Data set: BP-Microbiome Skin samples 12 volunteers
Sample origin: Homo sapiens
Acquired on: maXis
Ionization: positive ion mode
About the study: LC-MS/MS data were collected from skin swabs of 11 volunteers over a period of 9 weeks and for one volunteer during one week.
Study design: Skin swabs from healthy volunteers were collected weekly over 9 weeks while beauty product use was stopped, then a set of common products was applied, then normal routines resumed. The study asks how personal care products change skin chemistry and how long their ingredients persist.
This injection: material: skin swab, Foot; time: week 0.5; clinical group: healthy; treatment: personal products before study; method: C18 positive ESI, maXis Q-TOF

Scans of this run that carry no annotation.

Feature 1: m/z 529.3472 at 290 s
118.086/31  131.096/30  135.038/28  144.112/28  149.094/28  220.863/23  266.152/24  281.143/23  283.163/25  315.124/29  428.958/23  461.213/24  473.370/31  476.268/25  476.329/25  489.153/28  495.312/25  529.351/100

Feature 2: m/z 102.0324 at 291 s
88.024/100  97.027/51  100.036/26  100.060/20

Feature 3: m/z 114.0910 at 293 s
114.091/100  114.119/21

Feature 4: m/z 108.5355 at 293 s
96.005/24  98.512/100  98.576/6  98.597/4  104.513/26

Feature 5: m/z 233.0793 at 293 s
195.179/25  217.106/18  218.009/26  233.078/100

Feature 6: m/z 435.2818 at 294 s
109.106/15  110.101/16  139.048/43  188.150/19  245.202/16  252.003/18  271.818/14  322.850/15  353.122/19  377.206/30  389.298/21  415.252/14  415.324/19  417.274/15  418.360/18  433.205/17  433.220/15  435.280/100

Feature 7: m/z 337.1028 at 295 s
99.082/95  119.095/69  172.121/61  189.998/53  190.097/100  203.058/23  220.192/23  221.182/86  251.158/45  261.849/83  275.168/81  282.210/94  294.954/78  296.369/42  298.100/91  299.203/22  321.269/48  335.174/33

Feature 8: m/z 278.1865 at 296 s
121.045/30  191.088/23  207.052/32  220.932/38  233.142/32  235.952/35  278.186/100

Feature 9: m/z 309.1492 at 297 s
103.057/50  105.046/60  105.074/45  111.038/50  131.053/45  133.063/48  140.069/48  153.072/51  162.064/82  175.079/45  180.088/44  183.078/47  207.084/45  215.107/73  222.073/53  235.075/100  251.083/44  293.189/50

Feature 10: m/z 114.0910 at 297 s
75.914/13  114.091/100

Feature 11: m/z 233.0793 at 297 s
136.825/64  188.071/45  191.971/48  217.106/39  233.080/100

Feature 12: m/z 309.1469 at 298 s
87.026/39  101.057/32  115.051/26  120.983/29  130.040/34  161.056/22  175.076/31  183.072/28  213.114/28  225.051/36  235.071/28  237.907/31  245.152/30  267.113/32  277.114/24  279.133/27  291.200/23  309.144/100

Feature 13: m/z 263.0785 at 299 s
128.956/54  199.168/42  209.016/40  219.094/40  223.134/43  235.085/31  246.152/34  263.081/100

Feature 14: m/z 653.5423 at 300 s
139.111/31  165.088/37  233.114/32  267.132/39  278.184/37  305.251/28  317.281/27  319.220/29  338.264/100  339.273/35  343.189/32  363.208/26  396.225/27  408.189/33  452.714/35  460.944/28  551.004/31  605.221/34

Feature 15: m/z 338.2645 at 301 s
149.097/89  166.945/77  203.059/61  220.931/66  225.060/89  238.104/70  244.969/100  248.090/64  257.949/80  258.793/53  261.055/74  271.150/90  286.135/63  297.140/76  304.165/74  311.188/57  313.201/63  320.191/79

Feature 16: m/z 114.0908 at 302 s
114.092/100  114.190/4

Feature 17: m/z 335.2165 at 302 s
107.085/59  109.104/100  147.120/60  150.067/57  191.151/50  197.078/63  202.942/78  203.050/60  223.164/58  228.903/45  263.883/62  277.164/49  277.955/47  292.879/74  301.225/76  315.188/82  317.214/63  319.192/66

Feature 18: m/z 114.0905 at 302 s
113.071/16  114.064/14  114.092/100  114.126/5

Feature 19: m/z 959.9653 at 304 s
115.075/49  140.076/49  323.203/48  355.254/58  399.213/38  449.210/44  480.777/43  502.257/46  503.064/43  581.101/51  643.958/43  709.053/40  861.618/43  883.067/42  898.255/48  957.980/42  958.454/51  959.961/100

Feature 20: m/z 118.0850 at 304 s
97.307/14  97.986/10  116.341/12  118.086/100

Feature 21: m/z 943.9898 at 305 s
118.071/36  219.135/33  234.927/47  312.181/33  362.912/35  393.120/35  462.123/37  511.270/37  514.273/36  662.257/33  744.941/35  768.180/36  815.784/34  852.923/38  869.291/32  896.504/42  939.635/36  943.997/100

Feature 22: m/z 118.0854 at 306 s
117.926/19  118.049/23  118.085/100  118.134/6

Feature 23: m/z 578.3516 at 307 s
175.098/69  189.104/63  206.064/44  227.129/50  245.141/44  249.146/48  337.099/44  355.212/61  369.223/56  387.237/83  388.213/44  401.258/53  403.232/46  415.230/59  474.825/45  525.311/95  543.310/100  561.324/50

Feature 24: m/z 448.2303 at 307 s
100.048/39  133.069/42  134.062/49  135.114/48  155.083/43  171.121/42  183.091/37  231.122/46  233.115/37  249.134/43  269.160/68  279.130/50  294.197/41  297.133/100  365.227/39  375.276/50  398.265/42  406.224/43

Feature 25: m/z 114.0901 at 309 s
104.013/16  114.090/100

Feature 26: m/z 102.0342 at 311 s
88.023/100  89.314/41  89.832/37  90.527/61  90.576/28  92.134/20  99.527/44

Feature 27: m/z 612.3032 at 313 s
193.118/76  195.065/56  197.072/46  211.092/64  211.131/53  216.129/48  227.087/51  228.127/62  251.117/56  333.194/46  385.269/52  394.237/54  406.191/67  424.201/77  431.185/58  438.243/55  591.402/54  612.302/100

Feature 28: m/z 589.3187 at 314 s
104.915/50  105.072/59  137.132/91  182.129/59  227.126/88  245.138/100  246.158/62  314.860/51  316.955/62  324.051/74  399.230/66  415.231/67  415.325/53  455.251/62  481.157/53  553.305/78  571.317/78  572.305/59

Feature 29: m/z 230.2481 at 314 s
170.957/37  184.131/25  205.126/40  207.144/7  212.236/20  230.245/100

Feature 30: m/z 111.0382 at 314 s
79.016/94  96.007/100  97.030/56
